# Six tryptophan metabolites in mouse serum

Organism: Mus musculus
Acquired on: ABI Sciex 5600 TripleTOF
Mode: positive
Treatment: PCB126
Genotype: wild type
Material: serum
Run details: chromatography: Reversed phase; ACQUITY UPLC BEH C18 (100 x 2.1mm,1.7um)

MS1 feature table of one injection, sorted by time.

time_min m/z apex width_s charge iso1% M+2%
6.73 294.8629 1.2e2 24 - - -
6.73 385.2203 9.4e1 12 - - -
6.77 199.0941 1.7e3 10 - - -
6.77 257.0702 1.3e3 19 - - -
6.77 309.0196 4.3e2 14 - - -
6.81 832.4937 4.7e2 19 - - -
6.81 547.3420 3.0e2 14 - - -
6.81 706.9071 2.3e2 19 - - -
6.81 331.1385 1.8e2 17 - - -
6.81 171.9924 1.7e2 21 - - -
6.81 214.1115 1.6e2 12 - - -
6.81 770.3442 1.5e2 31 - - -
6.81 82.0132 1.0e2 67 - - -
6.85 357.1876 4.2e2 29 - - -
6.85 587.8346 3.3e2 17 - - -
6.85 153.0909 3.3e2 12 - - -
6.85 565.8903 3.0e2 10 - - -
6.85 83.9964 2.3e2 114 - - -
6.85 195.9119 1.7e2 69 - - -
6.85 285.2786 1.6e2 14 - - -
6.85 100.9558 8.5e1 36 - - -
6.89 330.1920 2.0e3 14 - - -
6.89 489.3024 3.6e2 19 - - -
6.89 642.8665 3.3e2 19 - - -
6.89 82.9964 3.2e2 268 - - -
6.89 193.0840 2.4e2 14 - - -
6.89 139.9641 2.3e2 14 - - -
6.89 163.0759 2.0e2 62 - - -
6.89 251.1267 2.0e2 19 - - -
6.89 258.8864 1.9e2 19 - - -
6.89 279.1194 1.6e2 26 - - -
6.89 207.0991 1.6e2 55 - - -
6.89 355.0716 1.4e2 67 - - -
6.89 269.0936 1.4e2 12 - - -
6.89 123.0792 1.3e2 24 - - -
6.89 297.1318 1.2e2 24 - - -
6.89 77.9983 1.2e2 24 - - -
6.89 56.0494 1.1e2 24 - - -
6.93 259.1548 1.4e3 10 - - -
6.93 223.0939 9.0e2 14 - - -
6.93 122.9634 7.1e2 214 - - -
6.93 421.2424 5.8e2 12 - - -
6.93 183.1003 5.0e2 10 - - -
6.93 155.1066 4.4e2 7 - - -
6.93 131.9293 4.0e2 76 - - -
6.93 89.9393 3.7e2 397 - - -
6.93 227.1258 3.6e2 14 - - -
6.93 137.0956 3.5e2 24 - - -
6.93 310.2256 3.1e2 7 - - -
6.93 173.0787 3.0e2 12 - - -
6.93 159.9633 3.0e2 105 - - -
6.93 205.0864 2.7e2 10 - - -
6.93 281.1356 2.6e2 21 - - -
6.93 241.1413 2.2e2 40 - - -
6.93 511.3484 2.0e2 21 - - -
6.93 155.0694 1.7e2 19 - - -
6.93 505.3330 1.6e2 36 - - -
6.93 275.8878 1.4e2 17 - - -
6.93 184.9852 1.4e2 93 - - -
6.93 62.0238 1.2e2 45 - - -
6.93 286.1332 1.1e2 19 - - -
6.93 355.1108 1.1e2 19 - - -
6.93 130.1591 9.9e1 29 - - -
6.93 388.2362 8.6e1 24 - - -
6.97 209.0788 3.8e2 14 - - -
7.01 337.2224 1.2e2 12 - - -
7.05 347.2071 3.2e2 14 - - -
7.05 453.3077 1.8e2 29 - - -
7.05 251.1870 1.7e2 14 - - -
7.05 275.1626 1.2e2 10 - - -
7.05 197.1160 1.2e2 31 - - -
7.05 387.2026 1.2e2 21 - - -
7.05 115.0760 1.1e2 21 - - -
7.05 185.9241 7.3e1 14 - - -
7.09 698.4111 7.2e2 10 2 50 -
7.09 594.3431 4.1e2 21 - - -
7.09 393.2983 3.6e2 12 - - -
7.09 538.8113 3.0e2 14 2 56 -
7.09 84.9594 2.9e2 245 - - -
7.09 71.9289 2.4e2 121 - - -
7.09 297.1660 2.1e2 14 - - -
7.09 415.2308 1.9e2 19 - - -
7.09 279.1591 1.7e2 24 - - -
7.09 153.0541 1.7e2 14 - - -
7.09 293.8578 1.7e2 17 - - -
7.09 145.9551 1.4e2 26 - - -
7.09 209.9375 1.3e2 19 - - -
7.09 90.5067 1.3e2 19 - - -
7.09 257.0989 1.0e2 17 - - -
7.09 214.1138 9.5e1 21 - - -
7.09 59.0491 9.0e1 29 - - -
7.09 110.9601 8.2e1 17 - - -
7.13 436.1596 1.2e3 10 - - -
7.13 419.1346 7.0e2 10 - - -
7.13 186.9560 5.7e2 29 - - -
7.13 267.1195 4.8e2 21 - - -
7.13 467.3208 3.4e2 43 - - -
7.13 351.2360 3.0e2 59 - - -
7.13 547.9159 2.6e2 12 - - -
7.13 483.3509 2.2e2 29 - - -
